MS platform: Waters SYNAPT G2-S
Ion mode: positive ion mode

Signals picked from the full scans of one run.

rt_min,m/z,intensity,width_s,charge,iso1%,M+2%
0.40,429.255,1.4e2,7,-,-,-
0.40,78.978,1.2e2,12,-,-,-
0.40,179.103,9.2e1,9,-,-,-
0.40,230.147,8.0e1,9,-,-,-
0.42,193.926,2.1e2,24,-,-,-
0.42,174.143,2.0e2,19,-,-,-
0.42,262.859,1.9e2,8,-,-,-
0.46,130.962,2.9e2,13,-,-,-
0.46,172.974,2.3e2,18,-,-,-
0.46,154.979,2.2e2,19,-,-,-
0.46,184.882,2.0e2,6,-,-,-
0.46,136.926,1.8e2,12,-,-,-
0.46,142.954,1.7e2,11,-,-,-
0.46,133.922,1.5e2,9,-,-,-
0.46,197.912,1.4e2,11,-,-,-
0.46,177.122,9.6e1,10,-,-,-
0.47,317.050,1.5e2,11,-,-,-
0.47,179.063,1.3e2,8,-,-,-
0.47,151.094,6.1e1,8,-,-,-
0.49,307.863,2.1e2,22,-,-,-
0.51,236.935,2.6e2,11,-,-,-
0.51,149.018,2.2e2,14,-,-,-
0.51,114.060,1.1e2,7,-,-,-
0.52,94.959,4.0e2,11,-,-,-
0.52,138.968,2.1e2,13,-,-,-
0.52,184.878,1.9e2,3,-,-,-
0.52,92.961,1.6e2,13,-,-,-
0.52,295.837,1.1e2,13,-,-,-
0.52,88.974,8.2e1,9,-,-,-
0.52,125.958,5.8e1,7,-,-,-
0.54,156.957,1.7e2,7,-,-,-
0.54,105.027,1.5e2,22,-,-,-
0.54,275.889,1.4e2,9,-,-,-
0.54,270.916,1.4e2,7,-,-,-
0.54,90.968,8.6e1,12,-,-,-
0.56,126.966,4.4e2,33,-,-,-
0.56,177.124,1.4e2,13,-,-,-
0.56,161.091,1.3e2,17,-,-,-
0.56,281.104,1.2e2,13,-,-,-
0.56,86.011,7.5e1,10,-,-,-
0.58,156.037,3.5e2,7,-,-,-
0.58,118.080,2.3e2,6,-,-,-
0.58,204.114,2.1e2,18,-,-,-
0.58,173.074,1.5e2,24,-,-,-
0.58,193.159,1.2e2,6,-,-,-
0.58,229.138,1.1e2,5,-,-,-
0.59,124.949,2.3e2,20,-,-,-
0.59,138.965,2.2e2,9,-,-,-
0.59,213.922,1.1e2,9,-,-,-
0.61,140.997,2.4e2,29,-,-,-
0.61,98.966,2.0e2,9,-,-,-
0.61,100.926,1.8e2,7,-,-,-
0.61,160.960,8.0e1,6,-,-,-
0.63,218.926,3.2e2,5,-,-,-
0.63,184.882,1.3e2,10,-,-,-
0.63,412.776,6.2e1,8,-,-,-
0.64,127.973,3.8e2,9,-,-,-
0.64,218.865,3.2e2,8,-,-,-
0.64,131.945,2.5e2,7,-,-,-
0.64,284.239,2.3e2,5,-,-,-
0.64,199.145,7.0e1,11,-,-,-
0.68,171.145,2.7e2,13,-,-,-
0.68,192.936,1.9e2,16,-,-,-
0.68,247.891,1.8e2,36,-,-,-
0.68,101.934,1.1e2,16,-,-,-
0.68,158.955,1.0e2,15,-,-,-
0.68,116.022,9.7e1,15,-,-,-
0.68,185.888,9.3e1,9,-,-,-
0.70,214.911,2.6e2,10,-,-,-
0.70,143.955,2.1e2,10,-,-,-
0.70,187.124,1.8e2,12,-,-,-
0.70,92.960,1.8e2,6,-,-,-
0.70,133.921,1.6e2,10,-,-,-
0.70,168.950,1.2e2,13,-,-,-
0.70,392.823,1.2e2,10,-,-,-
0.71,179.913,1.8e2,38,-,-,-
0.71,192.142,1.4e2,10,-,-,-
0.71,261.909,9.1e1,12,-,-,-
0.73,230.888,3.8e2,17,-,-,-
0.73,154.977,2.5e2,8,-,-,-
0.73,236.938,2.0e2,18,-,-,-
0.73,191.916,1.7e2,9,-,-,-
0.73,273.893,1.1e2,5,-,-,-
0.73,179.987,1.0e2,12,-,-,-
0.75,111.962,3.8e2,7,-,-,-
0.75,130.002,1.9e2,7,-,-,-
0.75,219.054,1.3e2,21,-,-,-
0.75,217.104,8.9e1,7,-,-,-
0.77,141.980,2.3e2,7,-,-,-
0.77,116.969,2.1e2,25,-,-,-
0.77,240.889,1.8e2,9,-,-,-
0.77,208.943,1.5e2,13,-,-,-
0.77,219.934,1.3e2,18,-,-,-
0.77,174.142,9.9e1,13,-,-,-
0.77,154.986,9.3e1,14,-,-,-
0.79,246.860,2.7e2,11,-,-,-
0.79,138.958,1.3e2,12,-,-,-
0.79,101.957,9.2e1,8,-,-,-
0.79,127.950,8.5e1,7,-,-,-
0.79,133.096,8.5e1,16,-,-,-
0.81,193.926,1.8e2,12,-,-,-
0.81,135.986,7.7e1,7,-,-,-
0.82,182.958,2.1e2,4,-,-,-
0.82,173.927,2.0e2,7,-,-,-
0.83,214.138,2.3e2,16,-,-,-
0.83,98.963,1.6e2,11,-,-,-
0.83,136.917,1.6e2,11,-,-,-
0.83,125.967,1.1e2,9,-,-,-
0.83,86.011,1.1e2,14,-,-,-
0.83,189.935,9.4e1,17,-,-,-
0.84,194.116,2.2e2,17,-,-,-
0.84,105.027,1.9e2,10,-,-,-
0.84,246.863,1.4e2,18,-,-,-
0.84,229.140,1.3e2,13,-,-,-
0.89,241.886,3.5e2,6,-,-,-
0.89,184.881,2.1e2,8,-,-,-
0.89,170.092,1.4e2,11,-,-,-
0.89,91.048,1.1e2,10,-,-,-
0.90,143.953,1.2e2,6,-,-,-
0.90,312.327,1.1e2,10,-,-,-
0.90,181.103,7.5e1,6,-,-,-
0.92,158.956,8.3e1,5,-,-,-
0.93,170.974,3.9e2,9,-,-,-
0.93,222.958,1.9e2,9,-,-,-
0.93,118.081,1.6e2,6,-,-,-
0.93,116.022,1.0e2,13,-,-,-
0.95,139.960,2.2e2,11,-,-,-
0.95,429.250,1.9e2,22,-,-,-
0.95,177.122,1.4e2,9,-,-,-
0.95,328.880,6.6e1,13,-,-,-
0.96,142.955,1.9e2,30,-,-,-
0.96,145.031,1.6e2,6,-,-,-
0.96,172.125,1.5e2,12,-,-,-
0.96,245.893,1.0e2,13,-,-,-
0.98,111.963,3.3e2,30,-,-,-
0.98,149.018,2.3e2,6,-,-,-
0.98,140.960,1.8e2,28,-,-,-
0.99,174.145,2.1e2,7,-,-,-
0.99,207.983,1.9e2,11,-,-,-
0.99,209.977,1.8e2,10,-,-,-
0.99,176.981,1.6e2,8,-,-,-
0.99,307.863,1.6e2,10,-,-,-
0.99,208.941,1.4e2,12,-,-,-
1.01,166.954,2.0e2,8,-,-,-
1.01,131.075,1.9e2,9,-,-,-
1.01,199.176,1.7e2,12,-,-,-
1.03,114.959,3.6e2,19,-,-,-
1.03,182.958,3.6e2,12,-,-,-
1.03,192.942,3.1e2,7,-,-,-
1.03,115.959,1.1e2,17,-,-,-
1.04,95.967,4.2e2,8,-,-,-
1.04,142.960,2.4e2,17,-,-,-
1.04,171.148,1.9e2,14,-,-,-
1.04,112.960,1.9e2,7,-,-,-
1.04,185.889,1.3e2,16,-,-,-
1.04,302.082,1.3e2,21,-,-,-
1.08,110.002,2.7e2,12,-,-,-
1.08,101.959,1.3e2,13,-,-,-
1.08,154.984,7.6e1,13,-,-,-
1.11,114.965,3.0e2,8,-,-,-
1.11,127.950,1.4e2,8,-,-,-
1.11,193.924,1.3e2,15,-,-,-
1.11,250.953,1.2e2,13,-,-,-
1.13,258.886,2.8e2,15,-,-,-
1.13,140.957,2.2e2,14,-,-,-
1.13,222.958,2.0e2,6,-,-,-
1.13,246.857,1.8e2,10,-,-,-
1.13,133.922,1.7e2,13,-,-,-
1.13,241.879,1.4e2,21,-,-,-
1.13,219.054,1.2e2,17,-,-,-
1.13,191.913,8.3e1,12,-,-,-
1.15,171.145,3.7e2,8,-,-,-
1.15,135.987,2.2e2,15,-,-,-
1.15,124.950,2.0e2,12,-,-,-
1.15,214.139,1.0e2,7,-,-,-
1.17,301.080,3.0e2,5,-,-,-
1.17,192.935,2.2e2,9,-,-,-
1.17,192.144,2.2e2,6,-,-,-
1.17,309.939,1.6e2,13,-,-,-
1.17,56.935,9.5e1,12,-,-,-
1.21,126.967,2.7e2,15,-,-,-
1.21,229.138,2.4e2,9,-,-,-
1.21,138.981,1.7e2,9,-,-,-
1.21,172.129,1.6e2,11,-,-,-
1.21,93.968,1.6e2,28,-,-,-
1.21,156.957,1.5e2,17,-,-,-
1.21,173.925,1.1e2,10,-,-,-
1.21,78.979,7.3e1,7,-,-,-
1.23,100.951,3.7e2,5,-,-,-
1.23,161.007,2.0e2,19,-,-,-
1.23,120.005,1.7e2,24,-,-,-
1.23,173.074,1.4e2,10,-,-,-
1.23,88.974,1.3e2,16,-,-,-
1.23,114.979,1.2e2,20,-,-,-
1.23,143.954,1.0e2,18,-,-,-
1.25,170.974,4.6e2,8,-,-,-
1.25,181.929,3.4e2,15,-,-,-
1.25,136.925,2.9e2,7,-,-,-
1.25,193.927,2.1e2,13,-,-,-
1.25,182.024,1.6e2,8,-,-,-
1.26,98.965,2.3e2,17,-,-,-
1.26,194.952,1.3e2,12,-,-,-
1.26,130.003,1.0e2,20,-,-,-
1.26,167.912,9.1e1,10,-,-,-
1.26,140.990,8.5e1,7,-,-,-
1.30,141.978,2.8e2,34,-,-,-
1.30,177.944,2.6e2,9,-,-,-
1.30,176.982,2.1e2,7,-,-,-
1.30,317.052,1.4e2,39,-,-,-
1.31,149.018,2.2e2,18,-,-,-
1.31,138.967,2.1e2,5,-,-,-
1.31,281.102,1.8e2,8,-,-,-
1.31,138.987,8.4e1,10,-,-,-
1.33,194.114,2.0e2,7,-,-,-
1.33,250.897,8.5e1,9,-,-,-
1.34,125.980,2.9e2,9,-,-,-
1.34,100.925,2.7e2,13,-,-,-
1.34,134.020,8.3e1,4,-,-,-
1.34,168.008,7.8e1,7,-,-,-
1.35,184.990,3.9e2,13,-,-,-
1.35,214.139,2.0e2,4,-,-,-
1.35,114.965,1.9e2,22,-,-,-
1.35,192.937,1.7e2,3,-,-,-
1.35,141.929,1.1e2,19,-,-,-
1.35,232.944,8.5e1,6,-,-,-
1.35,109.964,8.4e1,5,-,-,-
1.37,301.076,4.2e2,4,-,-,-
1.37,92.960,2.1e2,8,-,-,-
1.37,201.884,1.8e2,11,-,-,-
1.37,122.054,1.1e2,4,-,-,-
1.38,199.177,2.5e2,7,-,-,-
1.38,197.125,2.0e2,12,-,-,-
1.38,112.962,1.9e2,8,-,-,-
1.38,194.116,1.7e2,10,-,-,-
1.38,429.248,1.6e2,18,-,-,-
1.38,140.087,1.4e2,13,-,-,-
1.38,184.881,1.3e2,11,-,-,-
1.38,97.954,1.1e2,8,-,-,-
1.38,92.993,1.0e2,10,-,-,-
1.39,172.971,2.1e2,12,-,-,-
1.39,139.957,1.5e2,8,-,-,-
1.39,86.946,7.3e1,5,-,-,-
1.39,151.917,3.2e2,5,-,-,-
1.39,136.916,1.8e2,9,-,-,-
1.39,174.146,1.4e2,9,-,-,-
1.39,312.327,1.3e2,9,-,-,-
1.41,183.109,4.5e2,5,-,-,-
1.41,137.959,4.3e2,34,-,-,-
1.41,181.104,2.2e2,5,-,-,-
1.41,247.890,1.8e2,5,-,-,-
1.41,133.923,1.7e2,24,-,-,-
1.41,191.914,1.4e2,11,-,-,-
1.41,144.987,1.2e2,11,-,-,-
1.43,138.959,1.9e2,9,-,-,-
1.45,208.941,1.8e2,17,-,-,-
1.45,222.128,1.3e2,17,-,-,-
1.45,98.965,1.2e2,12,-,-,-
1.45,309.942,1.1e2,10,-,-,-
1.45,138.983,1.0e2,7,-,-,-
1.45,143.955,7.5e1,8,-,-,-
1.47,111.963,2.5e2,6,-,-,-
1.47,166.956,2.4e2,7,-,-,-
1.47,118.080,1.4e2,22,-,-,-
1.47,116.022,1.3e2,19,-,-,-
1.47,70.935,1.1e2,15,-,-,-
1.47,163.108,9.1e1,12,-,-,-
1.51,192.945,3.6e2,6,-,-,-
1.51,213.887,2.1e2,6,-,-,-
1.51,170.092,1.8e2,39,-,-,-
1.51,223.906,1.5e2,34,-,-,-
1.51,219.933,1.2e2,5,-,-,-
1.51,116.926,1.2e2,9,-,-,-
1.52,127.973,3.6e2,13,-,-,-
1.52,126.966,2.4e2,13,-,-,-
1.52,384.271,1.4e2,9,-,-,-
1.54,195.908,2.9e2,18,-,-,-
1.55,184.986,1.9e2,8,-,-,-
1.55,101.957,8.4e1,7,-,-,-
1.55,133.096,7.6e1,9,-,-,-
1.56,181.928,2.2e2,14,-,-,-
1.56,199.177,1.6e2,15,-,-,-
1.56,182.979,6.1e1,9,-,-,-
1.58,182.958,3.1e2,16,-,-,-
1.58,194.117,2.9e2,8,-,-,-
1.58,234.862,8.1e1,6,-,-,-
1.60,214.913,3.1e2,6,-,-,-
1.60,177.944,2.3e2,15,-,-,-
1.60,139.958,2.0e2,19,-,-,-
1.60,172.975,1.5e2,6,-,-,-
1.60,174.144,1.3e2,6,-,-,-
1.60,281.053,6.7e1,12,-,-,-
1.62,102.007,3.6e2,12,-,-,-
1.62,193.926,2.5e2,5,-,-,-
1.62,173.075,1.2e2,17,-,-,-
1.64,140.996,2.7e2,16,-,-,-
1.64,192.938,2.5e2,9,-,-,-
1.64,413.272,2.0e2,15,-,-,-
1.64,429.254,1.4e2,17,-,-,-
1.64,173.927,1.0e2,17,-,-,-
1.64,284.238,9.6e1,6,-,-,-
1.64,98.977,7.5e1,7,-,-,-
1.65,154.979,2.3e2,12,-,-,-
1.65,172.128,1.8e2,13,-,-,-
1.65,120.005,6.9e1,11,-,-,-
1.66,89.933,9.1e1,11,-,-,-
1.68,268.909,2.0e2,8,-,-,-
1.68,142.955,1.7e2,6,-,-,-
1.71,130.960,2.0e2,10,-,-,-
1.71,143.955,1.5e2,10,-,-,-
1.71,293.110,7.3e1,15,-,-,-
1.71,185.888,5.4e1,12,-,-,-
1.73,131.945,1.6e2,29,-,-,-
1.73,182.131,1.6e2,10,-,-,-
1.73,192.158,1.4e2,5,-,-,-
1.73,168.949,1.2e2,28,-,-,-
1.74,181.929,3.3e2,11,-,-,-
1.74,94.959,2.6e2,6,-,-,-
1.74,86.946,1.6e2,12,-,-,-
1.74,93.967,1.2e2,7,-,-,-
1.74,162.932,1.1e2,13,-,-,-
1.74,228.231,5.6e1,11,-,-,-
1.75,99.963,2.7e2,3,-,-,-
1.75,172.973,2.3e2,5,-,-,-
1.75,184.990,2.2e2,25,-,-,-
1.75,201.882,1.7e2,6,-,-,-
1.75,219.053,1.4e2,10,-,-,-
1.75,281.101,1.3e2,17,-,-,-
1.75,103.951,1.1e2,14,-,-,-
1.76,200.142,3.2e2,8,-,-,-
1.76,111.964,2.7e2,7,-,-,-
1.76,98.965,2.2e2,10,-,-,-
1.76,204.114,1.4e2,26,-,-,-
1.76,302.080,9.1e1,7,-,-,-
1.78,170.974,4.2e2,16,-,-,-
1.78,214.915,3.4e2,17,-,-,-
1.78,161.008,2.6e2,16,-,-,-
1.78,191.913,1.2e2,8,-,-,-
1.78,115.960,8.2e1,8,-,-,-
1.80,142.959,2.8e2,7,-,-,-
1.80,116.969,2.5e2,23,-,-,-
1.80,78.978,2.4e2,5,-,-,-
1.80,429.249,1.8e2,5,-,-,-
1.80,140.998,1.6e2,9,-,-,-
1.80,219.896,1.2e2,11,-,-,-
1.80,135.074,1.1e2,11,-,-,-
1.80,262.864,8.1e1,8,-,-,-
1.82,136.916,2.1e2,29,-,-,-
1.82,118.081,1.6e2,10,-,-,-
1.82,195.117,9.6e1,6,-,-,-
1.84,301.078,4.2e2,9,-,-,-
1.84,125.979,1.4e2,4,-,-,-
1.84,145.030,1.1e2,10,-,-,-
1.84,232.942,1.1e2,8,-,-,-
1.84,368.277,7.2e1,12,-,-,-
1.85,246.862,3.0e2,8,-,-,-
1.85,120.006,1.9e2,8,-,-,-
1.85,138.967,1.5e2,8,-,-,-
1.85,109.963,1.5e2,16,-,-,-
1.85,179.984,1.3e2,10,-,-,-
1.86,250.952,1.3e2,9,-,-,-
1.86,317.053,7.9e1,10,-,-,-
1.87,284.295,3.0e2,13,-,-,-
1.87,152.973,1.6e2,5,-,-,-
1.87,86.011,1.3e2,11,-,-,-
1.88,154.974,2.3e2,6,-,-,-
1.88,192.143,1.3e2,8,-,-,-
1.92,171.145,2.6e2,10,-,-,-
1.92,130.002,1.8e2,30,-,-,-
1.92,122.054,1.7e2,7,-,-,-
1.92,141.930,1.6e2,14,-,-,-
1.92,199.146,1.3e2,7,-,-,-
1.92,162.932,1.1e2,6,-,-,-
1.92,179.102,9.2e1,5,-,-,-
1.93,140.961,2.8e2,11,-,-,-
1.93,154.977,2.3e2,7,-,-,-
1.93,126.980,1.9e2,6,-,-,-
1.93,219.055,1.5e2,7,-,-,-
1.93,195.999,1.1e2,10,-,-,-
1.93,144.976,9.6e1,2,-,-,-
1.94,284.238,1.3e2,17,-,-,-
1.94,219.896,1.2e2,3,-,-,-
1.94,182.025,9.8e1,2,-,-,-
1.94,93.968,7.9e1,13,-,-,-
1.94,116.023,6.7e1,9,-,-,-
1.94,192.156,3.4e2,13,-,-,-
1.94,184.881,1.8e2,17,-,-,-
1.94,177.123,1.5e2,8,-,-,-
1.94,201.883,1.5e2,3,-,-,-
1.94,192.935,1.3e2,3,-,-,-
1.94,118.080,1.3e2,9,-,-,-
1.94,101.958,9.4e1,15,-,-,-
1.94,309.186,9.3e1,5,-,-,-
1.95,98.962,2.7e2,10,-,-,-
1.95,218.927,2.0e2,4,-,-,-
1.95,140.066,1.1e2,6,-,-,-
1.95,103.949,8.7e1,18,-,-,-
1.96,114.961,2.8e2,7,-,-,-
1.96,174.145,1.6e2,9,-,-,-
1.96,178.905,9.4e1,20,-,-,-
1.96,133.922,8.8e1,13,-,-,-
